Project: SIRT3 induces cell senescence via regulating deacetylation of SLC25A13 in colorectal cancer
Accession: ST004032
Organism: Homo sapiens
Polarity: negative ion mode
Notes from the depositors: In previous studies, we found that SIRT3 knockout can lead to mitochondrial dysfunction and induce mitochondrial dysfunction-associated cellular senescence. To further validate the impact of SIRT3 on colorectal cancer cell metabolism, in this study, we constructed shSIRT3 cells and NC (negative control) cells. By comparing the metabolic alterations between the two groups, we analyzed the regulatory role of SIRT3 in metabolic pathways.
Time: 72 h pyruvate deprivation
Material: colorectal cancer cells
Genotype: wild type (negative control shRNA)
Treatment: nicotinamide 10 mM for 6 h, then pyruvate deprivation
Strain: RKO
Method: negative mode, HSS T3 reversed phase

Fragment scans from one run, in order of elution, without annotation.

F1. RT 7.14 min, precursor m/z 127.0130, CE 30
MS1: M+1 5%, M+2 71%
{"peakList": [[127.0129,100.0],[82.0278,20.5],[84.0435,10.1],[83.0485,9.2],[86.0228,5.1],[85.0275,4.7],[97.0014,4.5]]}

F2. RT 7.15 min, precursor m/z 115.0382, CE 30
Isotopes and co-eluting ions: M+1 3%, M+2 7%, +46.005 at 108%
{"peakList": [[74.0229,100.0],[59.0121,94.4],[71.0484,81.7],[88.0384,80.6],[98.0227,75.1],[72.0438,66.0],[115.0382,48.1],[99.9239,47.0],[71.0120,10.4],[70.0279,9.1],[74.0895,9.0]]}

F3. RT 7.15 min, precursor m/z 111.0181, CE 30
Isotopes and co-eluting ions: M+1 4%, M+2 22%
{"peakList": [[111.0181,100.0],[83.0482,1.0],[67.0283,1.0],[68.0124,0.9],[67.0169,0.7],[70.0278,0.7]]}

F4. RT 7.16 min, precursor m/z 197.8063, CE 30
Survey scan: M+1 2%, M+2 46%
{"peakList": [[197.8063,100.0],[162.8373,88.1],[160.8403,32.2],[103.9184,10.4],[141.9106,5.8],[122.8923,3.7],[61.9866,2.9],[169.9055,1.7],[163.8375,1.5],[153.8981,1.3],[123.9004,1.2],[155.1057,1.2],[154.9029,1.0]]}

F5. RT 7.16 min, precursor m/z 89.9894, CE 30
{"peakList": [[61.9947,100.0],[60.9912,88.8],[89.9893,88.1],[62.9955,58.3],[71.0264,14.9]]}

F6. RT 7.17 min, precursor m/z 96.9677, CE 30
{"peakList": [[78.9572,100.0],[96.9678,17.6],[68.0045,1.3],[79.9556,1.1]]}

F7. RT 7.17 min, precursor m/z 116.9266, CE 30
{"peakList": [[116.9267,100.0],[73.0277,51.4],[99.9240,14.3],[74.0230,5.7],[99.0069,5.4],[59.0121,3.3],[72.0074,2.6],[71.0483,2.1],[100.9239,1.9],[74.0309,1.8]]}

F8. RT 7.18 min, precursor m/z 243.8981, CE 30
{"peakList": [[61.9866,100.0],[243.8982,40.4],[197.9049,39.7],[124.8891,6.9],[129.1013,4.3],[201.1229,2.3],[99.9236,1.9],[122.8923,1.2]]}

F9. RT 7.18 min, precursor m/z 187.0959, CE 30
{"peakList": [[125.0953,100.0],[187.0955,77.5],[141.8664,35.3],[159.8771,23.9],[125.8714,17.0],[157.8612,11.7],[99.9239,11.5],[126.0987,7.4],[115.9187,6.8],[169.0854,6.0],[97.0641,5.8],[61.9864,5.7],[59.0118,5.5],[87.9232,5.0],[116.9266,4.9],[159.8913,3.9],[123.9445,3.6],[100.0384,3.5],[143.1169,3.5],[143.8819,3.3],[78.9570,1.9],[143.8971,1.8],[74.0227,1.7],[143.1056,1.6],[103.9180,1.6],[57.0327,1.5],[87.0065,1.3],[84.9365,1.2]]}

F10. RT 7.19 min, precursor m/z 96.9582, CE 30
{"peakList": [[78.9572,100.0],[96.9582,35.3],[79.9554,1.1]]}

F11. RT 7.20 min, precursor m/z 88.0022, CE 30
{"peakList": [[60.9913,100.0],[71.0118,2.7],[59.0119,2.3]]}

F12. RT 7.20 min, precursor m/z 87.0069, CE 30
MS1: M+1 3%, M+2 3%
{"peakList": [[87.0069,100.0],[59.0120,4.0],[61.0467,2.3]]}

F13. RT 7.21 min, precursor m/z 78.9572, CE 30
{"peakList": [[78.9572,100.0],[69.1150,2.5],[63.9608,2.2]]}

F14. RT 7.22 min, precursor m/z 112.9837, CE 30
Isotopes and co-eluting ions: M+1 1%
{"peakList": [[68.9938,100.0],[69.0328,26.5],[85.0276,22.7],[112.9837,6.5],[71.0119,6.5],[72.0070,6.5],[57.0326,2.0],[59.0119,1.7],[50.9818,1.4]]}

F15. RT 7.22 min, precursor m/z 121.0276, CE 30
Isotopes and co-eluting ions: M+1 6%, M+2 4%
{"peakList": [[121.0276,100.0],[94.0280,15.7],[108.0198,1.2],[66.0331,1.1],[93.0326,1.1],[61.9865,0.9]]}

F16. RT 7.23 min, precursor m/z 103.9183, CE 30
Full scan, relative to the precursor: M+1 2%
{"peakList": [[103.9184,100.0],[75.0070,11.7],[72.9913,10.3],[59.0121,7.2],[74.0229,2.0],[72.0074,1.0]]}

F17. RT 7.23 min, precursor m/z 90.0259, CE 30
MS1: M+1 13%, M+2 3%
{"peakList": [[90.0259,100.0],[60.9914,23.4],[61.9946,16.6],[62.9955,11.7],[88.0106,2.8],[68.8981,2.0]]}

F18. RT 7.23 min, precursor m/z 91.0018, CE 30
{"peakList": [[65.0127,100.0],[60.9913,74.5],[71.0273,67.8]]}

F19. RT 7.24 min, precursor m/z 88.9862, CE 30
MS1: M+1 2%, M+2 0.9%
{"peakList": [[60.9913,100.0],[88.9862,53.7],[71.0119,2.8],[87.0067,2.7],[50.9916,1.6]]}

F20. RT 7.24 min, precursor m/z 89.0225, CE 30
{"peakList": [[89.0226,100.0],[60.9913,59.6],[71.0120,2.4],[70.0115,2.4],[59.0121,1.9]]}

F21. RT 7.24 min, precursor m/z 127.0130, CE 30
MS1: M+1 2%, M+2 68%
{"peakList": [[127.0131,100.0],[82.0278,33.5],[84.0438,10.3],[111.8459,4.8]]}

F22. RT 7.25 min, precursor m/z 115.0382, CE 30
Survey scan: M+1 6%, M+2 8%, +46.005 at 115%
{"peakList": [[74.0229,100.0],[88.0385,86.1],[71.0483,83.9],[72.0436,82.1],[115.0382,79.1],[99.9236,73.3],[59.0121,70.8],[98.0229,64.7],[97.9293,15.1],[70.0279,11.6],[71.0121,9.2]]}

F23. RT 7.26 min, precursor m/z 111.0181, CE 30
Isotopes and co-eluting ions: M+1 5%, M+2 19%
{"peakList": [[111.0181,100.0],[68.0124,1.9],[67.0284,1.3],[83.0483,0.9],[67.0172,0.7],[83.0120,0.6],[99.8993,0.5],[104.0369,0.5]]}

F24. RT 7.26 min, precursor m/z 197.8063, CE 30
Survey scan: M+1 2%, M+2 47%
{"peakList": [[197.8064,100.0],[162.8374,87.7],[160.8403,30.9],[103.9183,12.0],[141.9106,6.1],[61.9866,3.7],[122.8924,3.4],[169.9052,2.2],[123.9001,2.0],[153.8985,1.6],[163.8379,1.3],[154.9032,1.2]]}

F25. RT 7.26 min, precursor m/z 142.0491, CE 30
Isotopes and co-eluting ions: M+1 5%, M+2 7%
{"peakList": [[142.0491,100.0],[69.8823,9.3],[99.0427,7.3],[114.0542,5.2],[83.0485,5.1],[128.1701,4.4],[71.0121,4.3]]}

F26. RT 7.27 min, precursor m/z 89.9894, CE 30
{"peakList": [[61.9947,100.0],[60.9913,97.9],[89.9895,97.2],[62.9956,43.6],[71.0241,9.0]]}

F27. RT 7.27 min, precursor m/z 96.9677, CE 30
{"peakList": [[78.9572,100.0],[96.9678,18.1],[79.9554,1.0]]}

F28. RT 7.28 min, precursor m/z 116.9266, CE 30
{"peakList": [[116.9267,100.0],[73.0277,54.8],[99.9240,13.7],[99.0069,5.8],[74.0229,5.5],[72.0072,2.8],[59.0121,2.8],[71.0483,1.9],[74.0309,1.7],[100.9241,1.5]]}

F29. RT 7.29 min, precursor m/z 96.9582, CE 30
{"peakList": [[78.9572,100.0],[96.9582,36.5],[79.9555,1.2]]}

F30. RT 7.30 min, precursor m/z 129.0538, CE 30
{"peakList": [[85.0277,100.0],[61.9866,98.0],[88.0386,80.7],[86.0593,41.6],[101.0225,31.2],[112.0385,26.3],[58.0280,19.6],[129.0534,14.5],[73.0276,7.4],[57.0327,4.7],[59.0121,3.8],[61.9567,3.7],[85.0641,3.6],[87.0071,3.5],[111.1439,3.3]]}

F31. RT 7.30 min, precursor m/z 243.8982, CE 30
{"peakList": [[61.9866,100.0],[243.8981,35.5],[197.9047,34.6],[129.1013,10.6],[124.8894,8.8],[201.1223,7.1],[99.9240,3.2],[115.0018,3.1],[130.0855,2.9],[173.9238,2.5],[151.9119,2.3],[88.0386,2.0],[71.0279,2.0],[52.9152,1.6],[221.0512,1.6],[152.8880,1.5]]}

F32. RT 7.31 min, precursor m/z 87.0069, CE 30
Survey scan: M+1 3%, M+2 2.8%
{"peakList": [[87.0070,100.0],[59.0121,6.6],[65.0886,1.6]]}

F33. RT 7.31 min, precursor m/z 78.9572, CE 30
{"peakList": [[78.9572,100.0],[63.9606,3.3],[69.1154,2.4]]}

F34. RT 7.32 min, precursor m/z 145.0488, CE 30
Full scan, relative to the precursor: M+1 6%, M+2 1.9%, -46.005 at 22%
{"peakList": [[101.0589,100.0],[83.0484,78.7],[145.0490,66.8],[102.0331,53.5],[99.0794,24.8],[59.0119,10.4],[118.0276,10.4],[99.0432,8.8],[115.9190,7.4],[102.0537,7.1],[65.9102,6.5],[104.9556,6.4]]}

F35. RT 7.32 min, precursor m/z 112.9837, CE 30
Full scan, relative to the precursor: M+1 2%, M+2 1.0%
{"peakList": [[68.9939,100.0],[69.0328,25.7],[85.0277,22.0],[112.9839,4.6],[84.9886,4.6],[72.0074,3.7],[57.0328,3.1],[71.0118,2.5],[78.9310,2.2]]}

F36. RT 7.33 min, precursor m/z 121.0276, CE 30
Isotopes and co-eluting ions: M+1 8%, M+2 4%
{"peakList": [[121.0276,100.0],[94.0280,15.2],[61.9867,1.3],[108.0197,1.3],[66.0331,0.9],[93.0326,0.7]]}

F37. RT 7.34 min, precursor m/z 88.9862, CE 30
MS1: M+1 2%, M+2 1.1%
{"peakList": [[60.9913,100.0],[88.9862,55.0],[71.0124,2.9],[59.0119,2.0]]}

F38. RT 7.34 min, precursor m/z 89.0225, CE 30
{"peakList": [[89.0225,100.0],[60.9914,56.9],[71.0122,3.6],[70.0098,1.8],[87.0068,1.3],[59.0120,1.1],[86.0783,1.0]]}

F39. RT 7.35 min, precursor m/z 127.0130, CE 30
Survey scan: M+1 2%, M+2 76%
{"peakList": [[127.0131,100.0],[82.0279,23.9],[83.0484,6.7],[84.0437,6.1],[85.0277,5.4],[86.0227,4.2],[99.0430,3.9],[118.0793,3.7],[63.9804,3.4]]}

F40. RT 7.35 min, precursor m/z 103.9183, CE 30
{"peakList": [[103.9183,100.0],[72.9913,14.8],[75.0069,11.5],[59.0120,5.4],[74.0230,1.6],[87.9237,1.5],[72.0074,1.2],[59.0149,1.0],[67.0749,0.9]]}

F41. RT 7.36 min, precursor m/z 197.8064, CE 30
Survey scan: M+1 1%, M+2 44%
{"peakList": [[197.8064,100.0],[162.8374,89.2],[160.8403,33.9],[103.9183,20.5],[141.9107,10.5],[61.9867,6.8],[122.8922,6.3],[169.9052,4.4],[131.0330,4.2],[123.9003,4.0],[153.8984,2.6],[163.8378,2.2],[155.1060,2.2],[87.9233,1.3],[153.0153,1.1],[154.9034,1.1],[78.9570,1.0],[98.0227,0.9]]}

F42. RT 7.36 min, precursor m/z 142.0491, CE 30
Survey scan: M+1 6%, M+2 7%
{"peakList": [[142.0491,100.0],[99.0432,9.9],[114.0536,6.1],[100.0381,6.0],[99.0797,5.7],[59.0121,4.5]]}

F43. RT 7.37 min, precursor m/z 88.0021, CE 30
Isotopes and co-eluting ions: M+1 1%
{"peakList": [[60.9913,100.0],[59.0119,4.3],[71.0119,1.2]]}

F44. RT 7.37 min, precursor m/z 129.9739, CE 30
{"peakList": [[87.0433,100.0],[61.9866,33.6],[88.0385,12.1],[69.0328,9.8],[113.0227,9.5],[86.0593,6.7],[85.0642,6.6],[59.0120,3.9],[85.0276,3.5],[58.0282,3.2],[112.0384,1.9],[57.0328,1.6],[73.0277,1.4]]}

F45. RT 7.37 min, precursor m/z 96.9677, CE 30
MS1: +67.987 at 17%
{"peakList": [[78.9572,100.0],[96.9678,18.0],[79.9554,1.2]]}

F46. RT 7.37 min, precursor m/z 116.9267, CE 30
{"peakList": [[116.9267,100.0],[73.0277,53.3],[99.9239,13.2],[99.0069,6.0],[74.0229,5.9],[72.0073,3.6],[59.0121,3.4],[71.0483,2.2],[74.0310,1.7],[100.9239,1.6]]}

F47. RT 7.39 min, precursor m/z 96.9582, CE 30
{"peakList": [[78.9572,100.0],[96.9583,37.1],[79.9554,1.4]]}

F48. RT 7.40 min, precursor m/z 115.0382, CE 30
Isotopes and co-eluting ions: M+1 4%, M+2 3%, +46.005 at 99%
{"peakList": [[59.0121,100.0],[74.0229,96.4],[72.0436,87.2],[71.0483,67.9],[98.0231,64.6],[99.9239,62.3],[88.0386,57.5],[115.0381,55.4],[70.0280,9.2],[111.9844,8.4],[56.9683,7.5],[71.0117,7.4],[94.8909,7.2]]}

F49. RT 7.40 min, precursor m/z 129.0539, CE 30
{"peakList": [[61.9866,100.0],[85.0276,47.7],[88.0386,36.5],[86.0592,20.6],[101.0225,17.6],[112.0383,12.8],[129.0537,9.7],[58.0280,7.7],[59.0118,6.8],[74.0223,2.2],[111.0069,2.2],[85.0642,2.1],[86.0223,1.7],[71.0268,1.6],[73.0275,1.5]]}

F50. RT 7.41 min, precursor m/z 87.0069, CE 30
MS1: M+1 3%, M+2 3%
{"peakList": [[87.0069,100.0],[69.0865,8.9],[59.0119,3.9]]}

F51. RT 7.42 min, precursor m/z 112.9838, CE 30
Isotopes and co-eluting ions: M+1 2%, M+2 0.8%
{"peakList": [[68.9939,100.0],[85.0275,27.5],[69.0326,26.0],[112.9839,7.4],[84.9888,5.8],[57.0328,5.1],[72.0072,4.3],[84.9067,4.3]]}
